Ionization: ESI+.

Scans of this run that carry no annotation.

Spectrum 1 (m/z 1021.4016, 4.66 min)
m/z 137.060 = 13%; 138.053 = 8%; 151.039 = 100%; 152.041 = 6%; 259.094 = 11%; 292.104 = 6%; 297.113 = 6%; 325.108 = 6%; 339.120 = 7%; 349.103 = 6%; 497.155 = 11%; 665.276 = 10%; 1003.388 = 7%; 1021.397 = 7%.

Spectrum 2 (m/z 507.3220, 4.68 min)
m/z 131.051 = 4%; 137.058 = 8%; 151.038 = 3%; 153.057 = 3%; 165.092 = 7%; 184.077 = 6%; 184.890 = 3%; 203.107 = 7%; 221.118 = 6%; 382.236 = 3%; 383.247 = 100%; 384.252 = 74%; 385.256 = 17%; 507.324 = 9%.

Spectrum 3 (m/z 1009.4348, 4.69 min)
m/z 137.061 = 23%; 151.039 = 100%; 151.076 = 9%; 203.107 = 7%; 205.121 = 18%; 259.095 = 14%; 325.099 = 7%; 349.147 = 16%; 483.181 = 61%; 484.187 = 29%; 513.197 = 7%; 991.435 = 7%; 1007.441 = 10%; 1009.438 = 9%.

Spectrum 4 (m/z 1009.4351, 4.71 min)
m/z 137.059 = 19%; 151.039 = 100%; 152.040 = 9%; 205.122 = 12%; 259.095 = 13%; 338.145 = 8%; 347.132 = 8%; 349.143 = 11%; 365.141 = 6%; 473.199 = 7%; 483.180 = 44%; 484.185 = 14%; 1007.435 = 10%; 1009.432 = 6%.

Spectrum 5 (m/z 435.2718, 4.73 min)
m/z 127.017 = 3%; 156.075 = 3%; 173.076 = 4%; 215.090 = 100%; 216.091 = 9%; 217.102 = 14%; 321.146 = 3%; 435.270 = 48%.

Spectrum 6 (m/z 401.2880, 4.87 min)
m/z 74.932 = 2%; 76.934 = 2%; 115.962 = 12%; 116.970 = 3%; 117.960 = 9%; 119.958 = 2%; 126.968 = 2%; 133.974 = 2%; 159.971 = 2%; 229.921 = 2%; 240.832 = 1%; 247.937 = 2%; 393.972 = 2%; 401.287 = 100%.

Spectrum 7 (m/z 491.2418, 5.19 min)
m/z 103.055 = 8%; 131.049 = 5%; 137.060 = 100%; 159.078 = 6%; 161.095 = 6%; 163.076 = 7%; 173.094 = 8%; 175.075 = 10%; 189.093 = 11%; 191.105 = 8%; 205.125 = 6%; 239.104 = 6%; 267.107 = 6%; 299.124 = 10%.

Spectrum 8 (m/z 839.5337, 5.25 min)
m/z 227.198 = 1%; 357.284 = 1%; 405.190 = 1%; 421.271 = 2%; 839.535 = 100%.

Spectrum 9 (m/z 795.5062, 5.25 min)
m/z 415.251 = 2%; 416.257 = 2%; 421.269 = 1%; 433.261 = 2%; 434.269 = 2%; 451.271 = 2%; 452.276 = 1%; 791.559 = 1%; 792.553 = 3%; 793.557 = 1%; 795.508 = 100%.

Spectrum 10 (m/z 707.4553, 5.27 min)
m/z 707.456 = 100%.

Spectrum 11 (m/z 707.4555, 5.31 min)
m/z 151.041 = 4%; 644.006 = 4%; 645.006 = 2%; 707.455 = 100%.

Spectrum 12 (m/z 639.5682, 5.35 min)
m/z 84.081 = 33%; 112.074 = 7%; 129.101 = 30%; 130.087 = 24%; 147.114 = 30%; 227.196 = 10%; 475.448 = 4%; 603.550 = 17%; 604.551 = 7%; 639.566 = 100%.

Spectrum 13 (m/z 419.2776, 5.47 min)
m/z 129.052 = 6%; 277.067 = 9%; 278.070 = 5%; 293.140 = 11%; 357.174 = 10%; 375.186 = 7%; 417.222 = 25%; 419.276 = 100%.

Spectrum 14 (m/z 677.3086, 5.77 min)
m/z 115.965 = 3%; 151.073 = 5%; 159.041 = 26%; 160.044 = 4%; 213.089 = 20%; 349.142 = 61%; 350.146 = 14%; 351.157 = 100%; 352.161 = 22%; 353.171 = 3%; 674.283 = 3%; 675.299 = 3%; 677.309 = 74%.

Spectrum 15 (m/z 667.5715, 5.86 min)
m/z 175.119 = 5%; 188.079 = 5%; 419.069 = 5%; 586.525 = 6%; 622.026 = 37%; 623.034 = 6%; 667.574 = 100%.

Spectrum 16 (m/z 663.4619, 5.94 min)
m/z 175.117 = 4%; 622.029 = 13%; 660.574 = 3%; 663.467 = 100%.

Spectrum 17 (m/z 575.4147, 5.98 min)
m/z 147.116 = 3%; 395.372 = 2%; 413.376 = 4%; 535.270 = 18%; 536.276 = 4%; 575.414 = 100%.

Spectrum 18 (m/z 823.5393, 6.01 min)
m/z 823.537 = 100%.

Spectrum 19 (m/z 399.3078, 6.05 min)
m/z 115.960 = 11%; 117.960 = 7%; 119.956 = 4%; 133.973 = 3%; 135.965 = 2%; 217.100 = 2%; 229.914 = 2%; 272.126 = 2%; 311.293 = 3%; 344.113 = 2%; 357.148 = 2%; 393.967 = 2%; 395.217 = 2%; 399.309 = 100%.

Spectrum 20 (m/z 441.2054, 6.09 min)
m/z 307.107 = 29%; 311.132 = 29%; 313.146 = 34%; 325.124 = 26%; 342.115 = 33%; 344.127 = 26%; 357.135 = 30%; 359.151 = 45%; 372.086 = 33%; 374.102 = 100%; 375.112 = 26%; 376.099 = 35%; 383.127 = 43%; 416.190 = 49%.

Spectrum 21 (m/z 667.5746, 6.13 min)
m/z 112.091 = 2%; 158.092 = 3%; 175.121 = 4%; 622.028 = 15%; 667.571 = 100%.

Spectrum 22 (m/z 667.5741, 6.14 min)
m/z 116.071 = 4%; 158.090 = 3%; 166.090 = 2%; 175.115 = 4%; 311.305 = 3%; 586.529 = 4%; 589.556 = 2%; 622.030 = 13%; 623.029 = 2%; 665.870 = 3%; 667.572 = 100%.

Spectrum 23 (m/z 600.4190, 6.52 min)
m/z 165.093 = 4%; 203.143 = 4%; 221.154 = 4%; 237.149 = 5%; 287.203 = 3%; 319.195 = 88%; 320.200 = 15%; 321.199 = 5%; 325.212 = 23%; 337.205 = 100%; 338.209 = 18%; 352.242 = 6%; 355.216 = 8%; 365.246 = 3%.

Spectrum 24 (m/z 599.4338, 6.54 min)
m/z 105.070 = 2%; 215.174 = 2%; 309.259 = 2%; 319.194 = 90%; 320.200 = 18%; 325.209 = 3%; 337.205 = 100%; 338.208 = 21%; 339.216 = 3%; 355.211 = 7%; 355.264 = 8%.

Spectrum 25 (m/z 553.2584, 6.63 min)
m/z 123.117 = 2%; 142.938 = 4%; 419.178 = 5%; 420.188 = 3%; 550.633 = 19%; 551.631 = 11%; 553.256 = 100%.

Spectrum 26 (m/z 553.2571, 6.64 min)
m/z 142.939 = 5%; 283.271 = 2%; 419.180 = 6%; 420.184 = 4%; 550.629 = 20%; 551.632 = 11%; 553.256 = 100%.

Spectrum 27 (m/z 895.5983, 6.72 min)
m/z 133.082 = 2%; 283.257 = 2%; 895.597 = 100%.

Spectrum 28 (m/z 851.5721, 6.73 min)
m/z 133.086 = 1%; 283.259 = 1%; 851.571 = 100%.

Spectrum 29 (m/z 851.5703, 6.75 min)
m/z 121.102 = 1%; 171.114 = 1%; 659.282 = 3%; 851.569 = 100%.

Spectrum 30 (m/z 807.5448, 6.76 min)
m/z 109.104 = 1%; 283.257 = 1%; 284.271 = 1%; 537.481 = 1%; 552.535 = 1%; 581.255 = 1%; 659.293 = 2%; 660.293 = 1%; 727.203 = 1%; 729.189 = 2%; 730.203 = 1%; 804.489 = 1%; 805.512 = 1%; 807.544 = 100%.

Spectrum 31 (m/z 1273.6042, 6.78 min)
m/z 525.184 = 3%; 581.243 = 39%; 582.245 = 12%; 637.305 = 100%; 638.309 = 36%; 639.313 = 7%; 659.286 = 3%.

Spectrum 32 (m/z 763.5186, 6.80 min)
m/z 124.086 = 1%; 464.282 = 1%; 465.291 = 1%; 659.293 = 2%; 720.900 = 1%; 721.263 = 3%; 722.255 = 1%; 739.259 = 2%; 760.487 = 5%; 761.483 = 2%; 763.517 = 100%.

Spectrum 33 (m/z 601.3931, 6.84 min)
m/z 147.114 = 7%; 161.133 = 9%; 167.106 = 7%; 181.125 = 12%; 185.096 = 23%; 215.177 = 10%; 221.154 = 9%; 261.187 = 10%; 321.263 = 7%; 339.264 = 11%; 357.279 = 100%; 358.285 = 14%; 543.395 = 6%; 601.392 = 64%.

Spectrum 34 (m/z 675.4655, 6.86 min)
m/z 393.083 = 2%; 581.244 = 10%; 582.242 = 3%; 637.306 = 9%; 638.295 = 2%; 671.881 = 2%; 675.467 = 100%.

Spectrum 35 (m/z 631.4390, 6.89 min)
m/z 140.071 = 7%; 295.194 = 24%; 296.196 = 7%; 301.212 = 20%; 313.209 = 18%; 317.210 = 7%; 331.215 = 20%; 337.026 = 9%; 397.269 = 8%; 399.285 = 6%; 502.234 = 7%; 629.431 = 7%; 629.562 = 6%; 631.438 = 100%.

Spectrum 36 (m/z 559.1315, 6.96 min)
m/z 223.064 = 2%; 224.069 = 2%; 225.061 = 4%; 357.063 = 4%; 358.066 = 2%; 559.132 = 100%.

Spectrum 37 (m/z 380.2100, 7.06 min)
m/z 130.999 = 59%; 142.999 = 31%; 167.010 = 30%; 167.038 = 30%; 170.996 = 84%; 174.990 = 39%; 181.052 = 43%; 184.987 = 52%; 185.011 = 100%; 187.006 = 41%; 189.005 = 94%; 199.002 = 51%; 199.027 = 61%; 337.172 = 32%.

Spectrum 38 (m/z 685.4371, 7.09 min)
m/z 355.268 = 4%; 669.749 = 5%; 685.433 = 100%.

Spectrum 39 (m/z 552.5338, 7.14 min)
m/z 142.938 = 9%; 223.064 = 7%; 247.248 = 7%; 266.287 = 18%; 268.261 = 18%; 270.277 = 7%; 284.296 = 27%; 285.299 = 9%; 298.347 = 8%; 302.303 = 7%; 534.524 = 45%; 535.525 = 9%; 536.539 = 11%; 550.629 = 100%.

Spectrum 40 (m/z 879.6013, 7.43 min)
m/z 108.086 = 1%; 142.944 = 1%; 217.104 = 2%; 877.586 = 4%; 877.921 = 1%; 879.602 = 100%.

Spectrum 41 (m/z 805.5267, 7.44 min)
m/z 144.072 = 5%; 805.528 = 100%.

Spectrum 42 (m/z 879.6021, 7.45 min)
m/z 89.061 = 1%; 217.106 = 1%; 311.297 = 1%; 312.297 = 1%; 877.583 = 5%; 879.602 = 100%.

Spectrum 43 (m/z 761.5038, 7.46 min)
m/z 703.435 = 3%; 703.514 = 3%; 761.503 = 100%.

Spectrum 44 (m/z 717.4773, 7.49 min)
m/z 80.947 = 4%; 184.888 = 3%; 306.281 = 4%; 348.187 = 3%; 687.193 = 4%; 714.562 = 4%; 715.534 = 4%; 717.476 = 100%.

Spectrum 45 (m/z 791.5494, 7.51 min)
m/z 789.520 = 1%; 791.550 = 100%.

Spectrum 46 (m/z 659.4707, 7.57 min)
m/z 439.204 = 2%; 495.267 = 11%; 496.269 = 2%; 551.329 = 7%; 552.327 = 1%; 607.388 = 5%; 608.396 = 1%; 659.470 = 100%.

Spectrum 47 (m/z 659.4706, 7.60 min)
m/z 183.060 = 3%; 357.290 = 2%; 383.137 = 4%; 439.151 = 2%; 439.204 = 32%; 440.209 = 6%; 495.267 = 100%; 496.269 = 20%; 551.329 = 65%; 552.336 = 10%; 607.388 = 29%; 608.394 = 11%; 657.512 = 3%; 659.468 = 56%.

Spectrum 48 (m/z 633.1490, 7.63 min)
m/z 223.066 = 3%; 225.059 = 3%; 268.001 = 1%; 281.053 = 2%; 283.051 = 1%; 285.010 = 2%; 299.064 = 2%; 301.063 = 3%; 355.069 = 2%; 356.072 = 4%; 357.069 = 5%; 358.067 = 2%; 373.097 = 2%; 633.150 = 100%.

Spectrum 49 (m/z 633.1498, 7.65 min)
m/z 164.922 = 2%; 223.072 = 2%; 224.064 = 2%; 225.060 = 2%; 283.047 = 2%; 285.008 = 2%; 287.006 = 2%; 299.064 = 2%; 301.059 = 2%; 355.071 = 6%; 356.070 = 3%; 357.068 = 6%; 630.547 = 2%; 633.150 = 100%.

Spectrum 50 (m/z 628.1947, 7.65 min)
m/z 223.065 = 52%; 224.063 = 15%; 225.043 = 15%; 267.000 = 24%; 281.053 = 37%; 285.010 = 34%; 299.061 = 29%; 300.061 = 14%; 341.019 = 15%; 355.070 = 100%; 356.071 = 25%; 357.067 = 16%; 359.029 = 21%; 625.036 = 28%.

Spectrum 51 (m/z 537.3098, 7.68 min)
m/z 184.889 = 7%; 256.259 = 4%; 281.297 = 9%; 282.281 = 31%; 283.284 = 7%; 284.285 = 4%; 299.306 = 7%; 355.074 = 4%; 535.271 = 5%; 537.310 = 100%.

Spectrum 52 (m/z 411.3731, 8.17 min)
m/z 135.117 = 3%; 145.100 = 2%; 173.108 = 7%; 187.124 = 23%; 188.126 = 6%; 397.360 = 2%; 409.218 = 5%; 411.374 = 100%.

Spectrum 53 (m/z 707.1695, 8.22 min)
m/z 184.074 = 11%; 223.063 = 3%; 224.066 = 2%; 225.063 = 2%; 281.052 = 3%; 287.007 = 2%; 341.015 = 2%; 355.069 = 4%; 356.068 = 3%; 357.068 = 5%; 361.026 = 2%; 431.090 = 2%; 550.515 = 2%; 707.168 = 100%.

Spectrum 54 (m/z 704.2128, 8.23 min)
m/z 184.073 = 69%; 207.030 = 13%; 223.064 = 43%; 225.044 = 24%; 266.996 = 12%; 281.052 = 29%; 285.010 = 13%; 299.062 = 31%; 341.019 = 23%; 355.070 = 100%; 356.070 = 35%; 357.067 = 13%; 359.029 = 30%; 371.102 = 24%.

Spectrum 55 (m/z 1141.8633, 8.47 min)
m/z 339.269 = 5%; 357.279 = 100%; 358.280 = 21%; 359.284 = 3%; 375.288 = 4%; 713.551 = 12%; 714.556 = 8%; 731.562 = 8%; 732.570 = 3%; 749.568 = 3%.

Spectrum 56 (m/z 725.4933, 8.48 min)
m/z 142.939 = 5%; 184.888 = 4%; 186.124 = 6%; 284.815 = 6%; 350.214 = 5%; 429.275 = 6%; 446.718 = 5%; 607.394 = 6%; 685.436 = 30%; 686.421 = 5%; 721.970 = 5%; 722.482 = 7%; 722.731 = 7%; 725.493 = 100%.

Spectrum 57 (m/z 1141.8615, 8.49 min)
m/z 339.270 = 7%; 355.263 = 3%; 357.279 = 100%; 358.283 = 23%; 359.287 = 4%; 375.289 = 4%; 713.549 = 13%; 714.557 = 5%; 715.554 = 2%; 731.560 = 5%; 732.567 = 3%; 1141.865 = 3%.

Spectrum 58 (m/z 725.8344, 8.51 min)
m/z 586.516 = 3%; 685.436 = 21%; 686.435 = 9%; 687.438 = 4%; 722.505 = 4%; 723.494 = 4%; 725.829 = 100%.

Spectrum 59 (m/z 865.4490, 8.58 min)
m/z 313.278 = 5%; 695.522 = 30%; 696.520 = 8%; 697.541 = 100%; 698.537 = 63%; 699.546 = 13%; 861.923 = 6%; 862.591 = 5%; 863.597 = 9%.

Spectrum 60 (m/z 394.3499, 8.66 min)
m/z 134.096 = 12%; 322.250 = 4%; 323.258 = 4%; 324.263 = 4%; 394.348 = 100%.
